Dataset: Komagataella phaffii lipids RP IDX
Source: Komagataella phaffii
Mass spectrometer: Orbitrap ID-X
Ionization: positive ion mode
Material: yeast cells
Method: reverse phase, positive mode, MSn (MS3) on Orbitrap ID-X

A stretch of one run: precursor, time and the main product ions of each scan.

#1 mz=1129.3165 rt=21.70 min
[
- 149.044 <138>
- 167.055 <265>
- 221.084 <285>
- 225.042 <461>
- 239.095 <669>
- 240.095 <135>
- 281.050 <166>
- 285.010 <172>
- 295.103 <120>
- 299.061 <862>
- 300.061 <327>
- 301.058 <234>
- 355.070 <1000>
- 356.070 <395>
- 357.068 <468>
- 359.028 <552>
- 360.029 <189>
- 361.026 <264>
- 415.036 <142>
- 429.088 <374>
- 431.086 <194>
- 864.478 <129>
]

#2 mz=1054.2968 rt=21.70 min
[
- 149.045 <143>
- 167.055 <177>
- 221.084 <269>
- 225.042 <242>
- 239.095 <510>
- 261.171 <84>
- 281.050 <140>
- 285.009 <108>
- 299.061 <955>
- 300.062 <230>
- 332.707 <93>
- 355.070 <1000>
- 356.071 <333>
- 359.028 <575>
- 360.030 <185>
- 379.466 <86>
- 394.761 <88>
- 415.037 <195>
- 416.037 <140>
- 422.679 <93>
- 429.089 <189>
- 430.089 <155>
]

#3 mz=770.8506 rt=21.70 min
[
- 226.916 <41>
- 294.796 <40>
- 362.866 <230>
- 430.382 <38>
- 430.974 <657>
- 498.889 <760>
- 499.658 <52>
- 566.904 <664>
- 568.159 <24>
- 633.337 <22>
- 634.183 <42>
- 634.501 <23>
- 634.870 <1000>
- 635.500 <35>
- 635.922 <47>
- 702.050 <21>
- 702.853 <782>
- 703.373 <51>
- 703.879 <22>
- 717.985 <24>
- 753.596 <98>
]

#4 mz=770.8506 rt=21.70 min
[
- 158.964 <53>
- 161.822 <27>
- 207.135 <24>
- 221.972 <27>
- 226.951 <1000>
- 255.098 <25>
- 294.939 <103>
- 303.347 <29>
- 362.927 <316>
- 430.914 <109>
- 447.447 <37>
]

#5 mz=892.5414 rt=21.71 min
[
- 105.070 <1000>
- 112.898 <484>
- 114.935 <421>
- 127.928 <525>
- 133.086 <717>
- 150.025 <603>
- 217.014 <647>
- 226.912 <666>
- 290.115 <740>
- 370.105 <894>
- 396.658 <736>
- 419.310 <798>
- 539.167 <756>
- 573.599 <698>
- 608.606 <840>
- 847.153 <930>
]

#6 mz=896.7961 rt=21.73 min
[
- 145.057 <185>
- 161.134 <213>
- 162.139 <278>
- 178.805 <252>
- 198.111 <250>
- 216.922 <271>
- 221.197 <271>
- 226.951 <1000>
- 227.094 <259>
- 240.133 <252>
- 254.962 <217>
- 352.897 <624>
- 362.926 <392>
- 420.885 <586>
- 438.266 <277>
- 479.746 <283>
- 502.757 <318>
- 546.083 <296>
- 698.021 <297>
- 699.752 <276>
]

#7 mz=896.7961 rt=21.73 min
[
- 363.051 <43>
- 421.018 <124>
- 488.939 <188>
- 498.853 <105>
- 556.874 <282>
- 624.878 <726>
- 625.758 <48>
- 632.186 <49>
- 634.895 <106>
- 674.026 <47>
- 692.859 <1000>
- 760.767 <700>
- 761.167 <266>
- 827.845 <106>
- 828.863 <366>
- 838.868 <61>
- 850.731 <61>
- 859.057 <52>
- 861.545 <68>
- 862.577 <58>
- 873.705 <48>
- 879.483 <140>
]

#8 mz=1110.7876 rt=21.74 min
[
- 430.861 <84>
- 498.704 <57>
- 566.879 <154>
- 567.433 <62>
- 634.823 <225>
- 702.844 <787>
- 769.943 <69>
- 770.873 <728>
- 838.893 <1000>
- 839.609 <73>
- 872.955 <120>
- 889.769 <81>
- 905.216 <54>
- 906.188 <47>
- 906.854 <786>
- 941.264 <61>
- 974.819 <372>
- 975.229 <62>
- 1008.841 <79>
- 1042.201 <49>
- 1042.813 <160>
- 1087.726 <116>
]

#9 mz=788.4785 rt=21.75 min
[
- 263.163 <33>
- 269.098 <34>
- 297.114 <35>
- 431.068 <42>
- 447.950 <69>
- 448.804 <98>
- 454.402 <32>
- 515.547 <33>
- 516.873 <101>
- 583.909 <74>
- 584.859 <71>
- 651.792 <106>
- 652.935 <149>
- 667.348 <74>
- 703.747 <47>
- 719.787 <85>
- 720.874 <60>
- 727.480 <38>
- 765.474 <94>
- 771.503 <1000>
- 772.275 <75>
- 779.993 <37>
]

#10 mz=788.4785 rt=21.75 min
[
- 89.060 <1000>
- 105.070 <638>
- 133.086 <771>
- 135.102 <614>
- 143.100 <596>
- 198.830 <667>
- 238.890 <740>
- 393.290 <837>
- 460.798 <889>
- 601.212 <815>
- 657.987 <790>
]

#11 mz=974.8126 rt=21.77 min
[
- 362.834 <128>
- 413.028 <21>
- 430.943 <186>
- 498.687 <40>
- 499.036 <83>
- 566.924 <302>
- 633.687 <22>
- 634.837 <367>
- 702.885 <1000>
- 703.621 <37>
- 769.399 <29>
- 770.358 <31>
- 770.890 <765>
- 838.564 <71>
- 838.878 <779>
- 839.291 <94>
- 893.098 <24>
- 906.494 <36>
- 906.888 <275>
- 907.347 <21>
- 938.985 <26>
- 940.269 <30>
]

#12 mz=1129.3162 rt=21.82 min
[
- 167.055 <265>
- 221.084 <191>
- 225.043 <299>
- 239.095 <508>
- 240.095 <108>
- 241.093 <99>
- 281.049 <100>
- 285.008 <152>
- 299.062 <1000>
- 300.061 <179>
- 301.059 <107>
- 344.977 <105>
- 355.070 <997>
- 356.071 <316>
- 357.068 <189>
- 359.029 <622>
- 360.029 <183>
- 361.027 <200>
- 415.036 <129>
- 416.038 <127>
- 429.089 <192>
- 430.089 <109>
]

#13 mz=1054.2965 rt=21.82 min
[
- 136.152 <37>
- 149.045 <72>
- 167.056 <93>
- 182.151 <57>
- 221.084 <193>
- 225.043 <133>
- 239.095 <419>
- 281.052 <101>
- 285.010 <112>
- 295.102 <96>
- 299.062 <571>
- 302.238 <51>
- 341.020 <54>
- 355.070 <1000>
- 359.028 <424>
- 397.154 <55>
- 415.037 <186>
- 429.089 <199>
- 926.867 <60>
- 957.318 <67>
]

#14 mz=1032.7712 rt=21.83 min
[
- 365.229 <37>
- 378.737 <35>
- 431.075 <56>
- 488.942 <61>
- 556.376 <46>
- 556.788 <183>
- 624.675 <86>
- 692.848 <429>
- 760.335 <57>
- 760.806 <1000>
- 761.493 <34>
- 762.639 <39>
- 770.850 <88>
- 819.338 <38>
- 828.825 <525>
- 862.528 <86>
- 896.861 <585>
- 930.780 <125>
- 936.121 <38>
- 964.774 <144>
- 976.681 <38>
- 1015.882 <36>
]

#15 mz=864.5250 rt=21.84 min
[
- 251.052 <81>
- 329.237 <178>
- 362.746 <61>
- 401.418 <101>
- 477.202 <80>
- 525.064 <75>
- 639.386 <174>
- 660.788 <112>
- 702.870 <76>
- 743.224 <266>
- 743.640 <838>
- 744.697 <82>
- 745.026 <52>
- 772.454 <120>
- 781.746 <82>
- 818.171 <126>
- 829.529 <249>
- 829.871 <70>
- 830.508 <192>
- 841.389 <136>
- 847.352 <604>
- 847.668 <1000>
]

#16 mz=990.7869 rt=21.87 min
[
- 446.746 <218>
- 498.909 <192>
- 514.812 <477>
- 566.797 <285>
- 582.683 <283>
- 583.045 <420>
- 614.657 <146>
- 634.969 <212>
- 650.860 <522>
- 699.994 <176>
- 702.880 <396>
- 718.721 <562>
- 719.067 <436>
- 753.309 <184>
- 786.323 <253>
- 786.765 <914>
- 839.003 <160>
- 854.752 <1000>
- 855.360 <181>
- 922.759 <433>
- 968.372 <141>
- 973.593 <192>
]

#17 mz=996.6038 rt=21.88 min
[
- 477.058 <606>
- 520.770 <159>
- 680.666 <143>
- 699.751 <157>
- 708.560 <161>
- 724.435 <300>
- 743.528 <377>
- 771.566 <174>
- 792.743 <172>
- 819.276 <191>
- 860.692 <574>
- 875.444 <434>
- 875.876 <406>
- 905.808 <142>
- 928.590 <275>
- 944.540 <260>
- 949.905 <268>
- 952.139 <167>
- 961.869 <281>
- 973.600 <258>
- 978.062 <156>
- 979.684 <1000>
]

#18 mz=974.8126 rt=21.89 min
[
- 294.864 <21>
- 362.998 <46>
- 430.904 <135>
- 431.372 <23>
- 498.860 <73>
- 566.830 <330>
- 634.904 <375>
- 701.651 <28>
- 702.883 <1000>
- 703.857 <22>
- 770.456 <56>
- 770.901 <652>
- 838.354 <23>
- 838.826 <764>
- 839.378 <45>
- 883.954 <22>
- 906.835 <209>
- 932.067 <20>
- 957.506 <58>
- 957.958 <34>
- 958.807 <26>
]

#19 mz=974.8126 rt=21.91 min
[
- 113.057 <84>
- 115.929 <71>
- 119.145 <71>
- 184.795 <90>
- 208.217 <97>
- 215.217 <123>
- 226.951 <1000>
- 270.272 <143>
- 310.322 <100>
- 362.926 <706>
- 430.913 <474>
- 627.100 <102>
]

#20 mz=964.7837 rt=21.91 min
[
- 488.987 <90>
- 500.142 <62>
- 556.829 <217>
- 558.820 <53>
- 624.953 <396>
- 692.804 <1000>
- 693.238 <91>
- 702.914 <130>
- 742.820 <51>
- 759.861 <66>
- 760.813 <954>
- 761.223 <106>
- 761.776 <130>
- 770.886 <48>
- 826.343 <50>
- 828.848 <942>
- 829.632 <56>
- 869.522 <69>
- 879.841 <86>
- 896.778 <365>
- 911.791 <65>
- 913.924 <68>
]

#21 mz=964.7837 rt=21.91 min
[
- 103.101 <175>
- 105.005 <185>
- 114.143 <183>
- 119.910 <210>
- 123.122 <239>
- 161.063 <283>
- 199.017 <303>
- 201.073 <281>
- 216.922 <351>
- 226.952 <1000>
- 352.897 <341>
- 379.118 <346>
- 420.884 <812>
- 449.150 <298>
- 477.851 <284>
- 553.809 <381>
]

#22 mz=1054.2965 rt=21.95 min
[
- 149.045 <124>
- 167.055 <193>
- 221.084 <179>
- 225.042 <246>
- 239.095 <401>
- 267.292 <60>
- 281.051 <106>
- 285.009 <161>
- 299.061 <732>
- 341.017 <93>
- 344.977 <100>
- 353.885 <67>
- 355.069 <1000>
- 359.028 <621>
- 373.081 <90>
- 403.476 <60>
- 415.035 <234>
- 418.994 <89>
- 429.088 <294>
- 475.683 <61>
- 565.169 <61>
- 796.964 <72>
]

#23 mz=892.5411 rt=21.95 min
[
- 251.131 <66>
- 309.235 <49>
- 353.288 <40>
- 355.064 <129>
- 373.225 <171>
- 429.245 <57>
- 441.491 <42>
- 453.120 <76>
- 459.414 <43>
- 593.678 <53>
- 620.879 <49>
- 688.690 <92>
- 756.646 <70>
- 771.452 <186>
- 776.656 <72>
- 824.516 <69>
- 824.818 <51>
- 831.723 <45>
- 857.611 <46>
- 869.232 <51>
- 874.814 <72>
- 875.549 <1000>
]

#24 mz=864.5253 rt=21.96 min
[
- 105.070 <994>
- 152.126 <620>
- 249.002 <769>
- 278.977 <712>
- 286.744 <1000>
- 289.854 <947>
- 701.274 <860>
- 825.220 <837>
]

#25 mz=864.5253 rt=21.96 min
[
- 327.244 <89>
- 329.233 <156>
- 355.251 <41>
- 372.854 <43>
- 373.270 <50>
- 390.238 <40>
- 397.369 <40>
- 433.155 <40>
- 477.234 <101>
- 639.451 <110>
- 639.951 <40>
- 699.348 <105>
- 743.478 <828>
- 744.287 <44>
- 796.912 <51>
- 797.899 <68>
- 804.981 <38>
- 828.993 <82>
- 829.536 <160>
- 846.506 <43>
- 847.412 <1000>
- 847.907 <182>
]

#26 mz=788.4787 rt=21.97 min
[
- 268.954 <54>
- 341.043 <42>
- 401.045 <38>
- 428.977 <51>
- 431.121 <171>
- 448.851 <113>
- 515.911 <122>
- 517.243 <41>
- 583.848 <44>
- 584.812 <133>
- 634.917 <51>
- 651.936 <177>
- 652.791 <143>
- 653.125 <53>
- 719.903 <60>
- 720.907 <62>
- 742.104 <40>
- 770.425 <43>
- 770.763 <42>
- 771.066 <76>
- 771.463 <1000>
- 779.997 <64>
]

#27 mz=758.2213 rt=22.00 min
[
- 248.932 <99>
- 265.001 <61>
- 281.011 <1000>
- 283.116 <46>
- 298.912 <67>
- 299.232 <47>
- 324.928 <64>
- 326.962 <89>
- 341.087 <320>
- 355.043 <150>
- 415.016 <158>
- 429.125 <488>
- 430.036 <59>
- 498.869 <82>
- 499.229 <56>
- 502.708 <64>
- 503.170 <791>
- 553.978 <47>
- 723.526 <77>
- 723.867 <50>
- 740.780 <47>
- 741.669 <90>
]

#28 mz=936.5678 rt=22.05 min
[
- 362.819 <100>
- 401.366 <173>
- 465.380 <81>
- 561.197 <75>
- 566.944 <139>
- 595.344 <101>
- 602.685 <101>
- 706.384 <99>
- 711.864 <86>
- 800.887 <118>
- 815.583 <227>
- 816.440 <88>
- 831.976 <70>
- 839.372 <80>
- 844.206 <88>
- 867.797 <101>
- 868.792 <97>
- 873.718 <68>
- 885.766 <162>
- 892.400 <134>
- 892.802 <89>
- 919.544 <1000>
]

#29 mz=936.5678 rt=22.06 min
[
- 106.982 <551>
- 109.904 <487>
- 120.872 <463>
- 122.945 <570>
- 126.987 <483>
- 135.030 <585>
- 226.951 <1000>
- 301.847 <661>
- 335.988 <704>
- 412.130 <736>
- 570.316 <680>
- 636.391 <785>
- 679.238 <847>
- 820.342 <819>
- 891.464 <850>
]

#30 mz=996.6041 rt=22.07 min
[
- 439.353 <191>
- 485.178 <236>
- 516.024 <202>
- 566.927 <255>
- 675.243 <221>
- 724.826 <903>
- 746.572 <193>
- 792.861 <510>
- 860.419 <306>
- 860.768 <177>
- 875.074 <172>
- 875.442 <213>
- 882.456 <222>
- 883.310 <411>
- 928.918 <167>
- 940.010 <341>
- 943.453 <179>
- 951.180 <217>
- 962.075 <218>
- 966.290 <508>
- 973.425 <486>
- 979.578 <1000>
]

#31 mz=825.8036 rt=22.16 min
[
- 138.965 <654>
- 179.971 <635>
- 225.867 <765>
- 245.750 <721>
- 500.012 <1000>
- 560.811 <934>
- 619.613 <938>
- 686.647 <780>
]

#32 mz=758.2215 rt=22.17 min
[
- 248.944 <243>
- 264.891 <78>
- 280.694 <46>
- 281.040 <1000>
- 281.926 <36>
- 299.060 <107>
- 326.914 <68>
- 340.982 <300>
- 341.352 <67>
- 354.974 <105>
- 415.007 <105>
- 429.147 <528>
- 502.719 <36>
- 503.166 <514>
- 552.794 <46>
- 621.532 <58>
- 622.679 <86>
- 689.650 <56>
- 690.626 <157>
- 711.801 <37>
- 736.992 <37>
- 742.889 <41>
]

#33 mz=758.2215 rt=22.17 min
[
- 97.089 <92>
- 100.947 <103>
- 167.055 <173>
- 207.904 <151>
- 299.062 <1000>
- 355.069 <453>
- 359.029 <589>
- 395.447 <203>
- 415.037 <359>
- 415.352 <205>
- 429.088 <337>
- 469.359 <189>
- 553.041 <208>
- 645.419 <205>
- 742.666 <192>
]

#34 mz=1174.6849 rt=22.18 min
[
- 734.871 <502>
- 750.599 <628>
- 802.815 <419>
- 818.645 <605>
- 870.882 <337>
- 886.770 <883>
- 902.730 <762>
- 946.506 <198>
- 954.647 <1000>
- 962.525 <194>
- 970.907 <551>
- 1013.694 <190>
- 1022.838 <488>
- 1030.855 <204>
- 1038.660 <284>
- 1086.689 <211>
- 1090.809 <332>
- 1106.721 <308>
- 1110.713 <191>
- 1129.035 <199>
- 1132.024 <245>
- 1144.093 <213>
]

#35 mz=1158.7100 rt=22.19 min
[
- 666.791 <287>
- 734.689 <663>
- 750.530 <258>
- 802.849 <442>
- 818.716 <208>
- 852.598 <260>
- 854.691 <159>
- 870.804 <852>
- 886.824 <1000>
- 922.893 <203>
- 938.759 <691>
- 954.748 <851>
- 956.578 <206>
- 964.751 <198>
- 970.582 <156>
- 980.666 <236>
- 988.786 <167>
- 1004.631 <201>
- 1006.625 <300>
- 1014.500 <185>
- 1022.729 <927>
- 1088.162 <200>
]

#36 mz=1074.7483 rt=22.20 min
[
- 446.797 <173>
- 530.737 <164>
- 566.914 <102>
- 598.821 <129>
- 650.840 <213>
- 666.806 <333>
- 718.820 <241>
- 734.542 <290>
- 734.844 <310>
- 735.153 <116>
- 786.912 <375>
- 802.858 <972>
- 854.810 <544>
- 870.850 <980>
- 922.789 <310>
- 930.835 <113>
- 936.091 <150>
- 938.868 <1000>
- 972.405 <103>
- 990.795 <97>
- 1006.725 <221>
- 1051.619 <97>
]

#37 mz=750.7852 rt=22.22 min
[
- 258.780 <77>
- 462.804 <413>
- 478.486 <74>
- 478.822 <464>
- 509.827 <78>
- 530.666 <134>
- 546.828 <422>
- 598.761 <240>
- 599.144 <92>
- 613.861 <75>
- 614.853 <1000>
- 656.790 <77>
- 664.287 <84>
- 666.800 <281>
- 682.841 <747>
- 683.795 <78>
- 684.417 <74>
- 693.988 <139>
- 711.051 <106>
- 713.587 <89>
- 729.356 <79>
- 741.459 <200>
]

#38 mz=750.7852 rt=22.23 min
[
- 88.900 <400>
- 109.127 <625>
- 117.149 <464>
- 159.946 <754>
- 205.793 <630>
- 242.925 <797>
- 258.899 <1000>
- 339.667 <800>
- 495.822 <806>
- 680.915 <738>
]

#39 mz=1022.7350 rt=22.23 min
[
- 614.705 <569>
- 667.232 <204>
- 682.870 <481>
- 718.732 <311>
- 734.960 <321>
- 750.872 <625>
- 802.742 <302>
- 818.774 <653>
- 819.472 <274>
- 843.610 <224>
- 852.623 <200>
- 865.933 <356>
- 886.858 <1000>
- 892.953 <216>
- 947.112 <273>
- 954.831 <509>
- 966.619 <213>
- 976.318 <217>
- 980.920 <729>
- 988.877 <306>
- 999.281 <249>
- 1005.337 <231>
]

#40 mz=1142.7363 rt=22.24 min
[
- 582.795 <427>
- 666.766 <406>
- 718.846 <758>
- 734.908 <1000>
- 786.956 <419>
- 802.700 <986>
- 854.881 <826>
- 870.826 <990>
- 871.859 <226>
- 922.814 <661>
- 929.984 <264>
- 938.741 <904>
- 961.451 <214>
- 972.454 <208>
- 973.027 <262>
- 1006.533 <647>
- 1006.848 <657>
- 1062.692 <256>
- 1067.822 <197>
- 1074.709 <336>
- 1096.211 <292>
- 1109.441 <199>
]

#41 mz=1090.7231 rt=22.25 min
[
- 734.813 <180>
- 750.722 <357>
- 751.059 <177>
- 802.895 <254>
- 803.652 <178>
- 818.774 <574>
- 870.802 <546>
- 878.747 <200>
- 886.830 <699>
- 887.224 <193>
- 913.283 <191>
- 920.524 <331>
- 946.835 <252>
- 951.234 <218>
- 954.784 <1000>
- 981.518 <182>
- 1022.753 <856>
- 1035.127 <204>
- 1044.481 <166>
- 1061.228 <238>
- 1062.974 <165>
- 1083.258 <200>
]

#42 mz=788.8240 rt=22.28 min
[
- 90.955 <510>
- 92.965 <448>
- 100.088 <523>
- 103.070 <468>
- 139.988 <700>
- 145.079 <558>
- 163.097 <735>
- 212.838 <738>
- 240.160 <809>
- 336.245 <696>
- 376.844 <1000>
- 380.182 <806>
- 726.225 <974>
]

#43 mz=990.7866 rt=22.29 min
[
- 446.904 <345>
- 514.857 <78>
- 567.265 <96>
- 582.891 <184>
- 583.405 <67>
- 650.871 <309>
- 702.949 <229>
- 718.840 <1000>
- 770.848 <148>
- 786.812 <725>
- 787.310 <85>
- 787.750 <97>
- 838.820 <97>
- 854.800 <723>
- 855.560 <90>
- 856.333 <60>
- 888.770 <152>
- 906.830 <158>
- 922.828 <232>
- 923.166 <68>
- 945.192 <83>
- 975.999 <64>
]

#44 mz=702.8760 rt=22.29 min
[
- 158.897 <140>
- 226.951 <1000>
- 227.267 <25>
- 288.893 <41>
- 294.907 <105>
- 362.987 <152>
]

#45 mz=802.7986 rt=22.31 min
[
- 371.214 <143>
- 462.873 <150>
- 498.805 <85>
- 514.617 <393>
- 530.762 <785>
- 531.109 <113>
- 580.689 <98>
- 582.793 <323>
- 598.744 <375>
- 620.323 <81>
- 650.762 <297>
- 651.198 <149>
- 656.915 <90>
- 666.813 <881>
- 667.242 <217>
- 668.087 <104>
- 734.772 <1000>
- 750.684 <100>
- 756.758 <214>
- 768.866 <175>
- 778.878 <126>
- 785.536 <101>
]

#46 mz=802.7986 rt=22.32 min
[
- 99.089 <401>
- 110.121 <457>
- 143.901 <520>
- 147.123 <622>
- 152.189 <649>
- 258.899 <968>
- 323.899 <797>
- 368.374 <840>
- 630.972 <1000>
]

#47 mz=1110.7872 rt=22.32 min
[
- 634.776 <308>
- 702.724 <387>
- 703.027 <285>
- 703.786 <140>
- 770.844 <692>
- 838.798 <1000>
- 904.818 <114>
- 906.374 <217>
- 906.787 <958>
- 932.490 <141>
- 940.482 <113>
- 940.799 <119>
- 974.803 <635>
- 988.662 <142>
- 1006.343 <146>
- 1020.088 <119>
- 1042.847 <228>
- 1087.158 <168>
- 1087.474 <173>
- 1087.869 <223>
- 1088.309 <198>
- 1092.513 <113>
]

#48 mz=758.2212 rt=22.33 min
[
- 249.042 <34>
- 264.949 <91>
- 281.051 <1000>
- 282.125 <38>
- 341.009 <291>
- 355.030 <76>
- 359.061 <51>
- 414.779 <35>
- 415.115 <136>
- 429.083 <278>
- 498.860 <64>
- 503.114 <623>
- 554.614 <41>
- 621.801 <78>
- 622.731 <56>
- 689.762 <126>
- 690.735 <171>
- 711.865 <42>
- 712.620 <107>
- 735.339 <46>
- 735.795 <53>
- 741.383 <47>
]

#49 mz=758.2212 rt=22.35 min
[
- 152.876 <186>
- 225.043 <317>
- 226.951 <355>
- 299.061 <1000>
- 359.028 <576>
- 382.871 <218>
- 387.698 <234>
- 415.039 <367>
- 429.090 <318>
- 486.126 <234>
- 554.724 <237>
]

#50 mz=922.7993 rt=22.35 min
[
- 446.723 <91>
- 447.051 <61>
- 514.850 <194>
- 566.848 <123>
- 582.851 <428>
- 650.862 <457>
- 651.839 <84>
- 702.875 <159>
- 703.854 <81>
- 718.862 <630>
- 770.832 <135>
- 786.947 <1000>
- 787.668 <52>
- 838.867 <133>
- 854.278 <267>
- 854.783 <577>
- 876.634 <131>
- 877.267 <69>
- 899.328 <92>
- 899.654 <158>
- 900.181 <104>
- 905.637 <146>
]

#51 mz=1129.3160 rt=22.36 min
[
- 146.830 <353>
- 150.966 <371>
- 162.180 <420>
- 239.095 <622>
- 258.294 <599>
- 299.061 <994>
- 310.353 <555>
- 355.069 <1000>
- 365.230 <528>
- 396.419 <614>
- 801.486 <539>
- 1064.983 <615>
]

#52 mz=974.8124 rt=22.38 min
[
- 362.994 <70>
- 430.886 <120>
- 566.884 <208>
- 634.784 <302>
- 702.468 <98>
- 702.871 <499>
- 770.892 <399>
- 771.698 <51>
- 838.307 <34>
- 838.838 <1000>
- 872.780 <59>
- 882.866 <39>
- 898.610 <38>
- 906.536 <73>
- 906.836 <429>
- 928.656 <137>
- 940.628 <67>
- 942.632 <70>
- 942.979 <49>
- 951.281 <88>
- 951.699 <59>
- 957.546 <41>
]

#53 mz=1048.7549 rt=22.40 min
[
- 640.813 <144>
- 708.887 <98>
- 776.871 <558>
- 844.781 <423>
- 845.349 <129>
- 876.067 <138>
- 912.779 <1000>
- 913.910 <99>
- 946.585 <191>
- 972.941 <109>
- 978.239 <95>
- 979.559 <123>
- 980.191 <141>
- 980.903 <580>
- 995.208 <98>
- 995.754 <97>
- 1002.577 <201>
- 1003.105 <199>
- 1006.323 <120>
- 1025.206 <283>
- 1025.611 <155>
- 1025.984 <279>
]

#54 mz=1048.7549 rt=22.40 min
[
- 103.856 <441>
- 207.055 <741>
- 208.894 <692>
- 308.870 <1000>
- 393.331 <815>
- 626.274 <867>
]

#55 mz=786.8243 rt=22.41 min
[
- 242.763 <74>
- 378.899 <216>
- 430.832 <153>
- 446.866 <368>
- 514.870 <517>
- 515.561 <53>
- 566.898 <120>
- 582.307 <61>
- 582.865 <392>
- 583.834 <69>
- 634.849 <131>
- 650.824 <1000>
- 651.602 <94>
- 703.038 <58>
- 718.489 <56>
- 718.886 <704>
- 719.372 <74>
- 719.734 <112>
- 725.304 <52>
- 740.598 <94>
- 740.904 <81>
- 764.017 <66>
]

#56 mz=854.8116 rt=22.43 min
[
- 431.065 <96>
- 446.887 <534>
- 514.650 <206>
- 515.155 <66>
- 582.245 <56>
- 582.856 <693>
- 641.963 <61>
- 650.989 <354>
- 702.836 <141>
- 718.894 <1000>
- 726.581 <85>
- 744.457 <57>
- 771.038 <85>
- 783.066 <55>
- 786.360 <56>
- 786.819 <561>
- 797.611 <67>
- 808.957 <97>
- 809.466 <67>
- 820.274 <157>
- 831.480 <134>
- 832.026 <115>
]

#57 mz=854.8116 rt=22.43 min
[
- 91.015 <181>
- 122.036 <198>
- 211.966 <335>
- 226.951 <619>
- 242.925 <1000>
- 261.155 <333>
- 261.171 <311>
- 378.900 <479>
- 648.516 <356>
- 669.694 <329>
]

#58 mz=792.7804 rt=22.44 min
[
- 300.698 <57>
- 430.871 <52>
- 520.885 <248>
- 582.694 <54>
- 588.759 <447>
- 590.020 <37>
- 607.376 <48>
- 640.775 <76>
- 656.764 <1000>
- 657.724 <48>
- 678.740 <36>
- 702.871 <43>
- 708.818 <129>
- 722.696 <50>
- 724.415 <113>
- 724.923 <657>
- 725.454 <73>
- 744.952 <36>
- 746.776 <736>
- 749.786 <67>
- 757.516 <156>
- 758.417 <39>
]

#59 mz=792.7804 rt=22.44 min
[
- 114.051 <525>
- 135.095 <615>
- 165.105 <795>
- 165.994 <646>
- 253.307 <755>
- 272.043 <658>
- 599.060 <1000>
- 622.428 <893>
]

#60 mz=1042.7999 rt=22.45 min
[
- 430.962 <228>
- 498.731 <120>
- 566.792 <106>
- 634.600 <436>
- 702.970 <427>
- 770.691 <636>
- 771.166 <278>
- 838.833 <1000>
- 906.266 <181>
- 906.676 <645>
- 907.015 <806>
- 972.639 <139>
- 974.726 <211>
- 985.696 <149>
- 994.138 <176>
- 994.641 <122>
- 996.672 <658>
- 997.140 <238>
- 1011.962 <228>
- 1019.512 <325>
- 1019.908 <660>
- 1023.138 <110>
]
